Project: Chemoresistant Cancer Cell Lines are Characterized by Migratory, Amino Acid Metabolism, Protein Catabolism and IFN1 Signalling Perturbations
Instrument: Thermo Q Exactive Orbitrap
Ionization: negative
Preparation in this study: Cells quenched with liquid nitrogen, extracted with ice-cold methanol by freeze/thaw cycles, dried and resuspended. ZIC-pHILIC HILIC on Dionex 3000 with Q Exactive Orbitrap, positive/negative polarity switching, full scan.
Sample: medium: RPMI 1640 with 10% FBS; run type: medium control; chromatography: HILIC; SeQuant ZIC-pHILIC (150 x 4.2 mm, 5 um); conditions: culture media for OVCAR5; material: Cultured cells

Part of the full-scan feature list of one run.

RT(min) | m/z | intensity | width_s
9.44 | 133.050 | 2.3e5 | 42
9.44 | 196.028 | 2.0e5 | 11
9.45 | 203.870 | 3.8e5 | 19
9.45 | 128.019 | 3.6e5 | 8
9.45 | 141.920 | 2.3e5 | 12
9.47 | 103.040 | 1.2e6 | 23
9.47 | 591.343 | 2.3e5 | 16
9.50 | 214.798 | 8.8e5 | 17
9.50 | 292.733 | 2.3e5 | 7
9.51 | 212.800 | 6.2e5 | 24
9.51 | 205.816 | 4.7e5 | 86
9.51 | 205.865 | 3.8e5 | 8
9.51 | 203.867 | 3.0e5 | 6
9.53 | 206.836 | 9.8e5 | 181
9.53 | 205.812 | 6.2e5 | 130
9.53 | 216.795 | 6.0e5 | 15
9.53 | 203.814 | 4.9e5 | 126
9.53 | 294.730 | 3.6e5 | 19
9.53 | 244.065 | 2.0e5 | 8
9.54 | 205.795 | 3.0e5 | 5
9.54 | 203.797 | 2.1e5 | 10
9.57 | 160.061 | 5.4e5 | 16
9.59 | 741.496 | 5.3e5 | 22
9.59 | 123.906 | 2.1e5 | 11
9.60 | 243.062 | 1.7e6 | 12
9.60 | 181.944 | 2.0e5 | 4
9.62 | 355.035 | 7.8e5 | 15
9.62 | 246.002 | 3.5e5 | 17
9.62 | 261.970 | 2.9e5 | 14
9.63 | 740.494 | 1.4e6 | 32
9.63 | 188.056 | 1.2e6 | 17
9.63 | 587.201 | 4.4e5 | 13
9.63 | 357.033 | 4.3e5 | 6
9.63 | 310.096 | 2.5e5 | 22
9.65 | 306.057 | 7.5e5 | 11
9.65 | 260.989 | 3.9e5 | 11
9.65 | 434.025 | 2.0e5 | 8
9.66 | 147.045 | 8.4e5 | 15
9.66 | 159.886 | 4.2e5 | 31
9.66 | 203.869 | 3.7e5 | 9
9.66 | 585.204 | 3.4e5 | 26
9.66 | 354.028 | 2.9e5 | 12
9.68 | 244.004 | 7.5e5 | 15
9.68 | 258.991 | 7.2e5 | 11
9.68 | 441.833 | 3.8e5 | 9
9.68 | 175.061 | 2.6e5 | 19
9.68 | 105.939 | 2.2e5 | 10
9.69 | 581.374 | 1.4e6 | 24
9.69 | 252.952 | 8.7e5 | 20
9.69 | 229.790 | 3.6e5 | 25
9.69 | 128.058 | 3.5e5 | 6
9.69 | 129.055 | 3.3e5 | 11
9.69 | 323.694 | 2.7e5 | 18
9.69 | 223.810 | 2.3e5 | 6
9.69 | 128.005 | 2.2e5 | 6
9.71 | 807.540 | 6.8e5 | 20
9.71 | 231.123 | 5.1e5 | 16
9.71 | 165.069 | 2.8e5 | 12
9.71 | 263.968 | 2.7e5 | 9
9.71 | 121.041 | 2.2e5 | 13
9.72 | 174.099 | 1.8e6 | 15
9.72 | 352.900 | 4.0e5 | 13
9.72 | 205.858 | 3.7e5 | 6
9.72 | 96.970 | 3.7e5 | 31
9.72 | 254.950 | 3.3e5 | 19
9.72 | 92.067 | 2.1e5 | 18
9.74 | 128.009 | 3.2e5 | 6
9.74 | 173.045 | 2.1e5 | 6
9.75 | 806.538 | 1.5e6 | 21
9.75 | 203.854 | 5.9e5 | 178
9.75 | 205.798 | 5.0e5 | 16
9.75 | 582.376 | 3.9e5 | 24
9.75 | 203.802 | 3.6e5 | 15
9.75 | 394.660 | 3.0e5 | 9
9.77 | 374.120 | 1.3e6 | 13
9.77 | 245.077 | 7.2e5 | 11
9.77 | 103.999 | 3.9e5 | 33
9.77 | 248.819 | 2.5e5 | 9
9.79 | 207.959 | 2.9e5 | 11
9.79 | 301.794 | 2.6e5 | 13
9.79 | 221.789 | 2.2e5 | 40
9.80 | 89.014 | 4.7e5 | 21
9.80 | 350.818 | 4.5e5 | 22
9.80 | 433.140 | 3.9e5 | 19
9.80 | 340.125 | 3.3e5 | 6
9.83 | 259.887 | 1.1e6 | 25
9.83 | 354.203 | 4.7e5 | 23
9.83 | 305.728 | 3.3e5 | 10
9.83 | 261.886 | 2.6e5 | 6
9.85 | 295.034 | 3.2e5 | 10
9.85 | 249.782 | 2.9e5 | 24
9.86 | 179.955 | 5.3e5 | 16
9.86 | 181.944 | 3.0e5 | 5
9.88 | 177.957 | 9.4e5 | 25
9.88 | 149.986 | 7.7e5 | 15
9.88 | 498.725 | 5.7e5 | 19
9.88 | 346.821 | 4.9e5 | 31
9.88 | 221.947 | 4.5e5 | 38
9.88 | 368.784 | 3.9e5 | 13
9.88 | 279.851 | 3.6e5 | 10
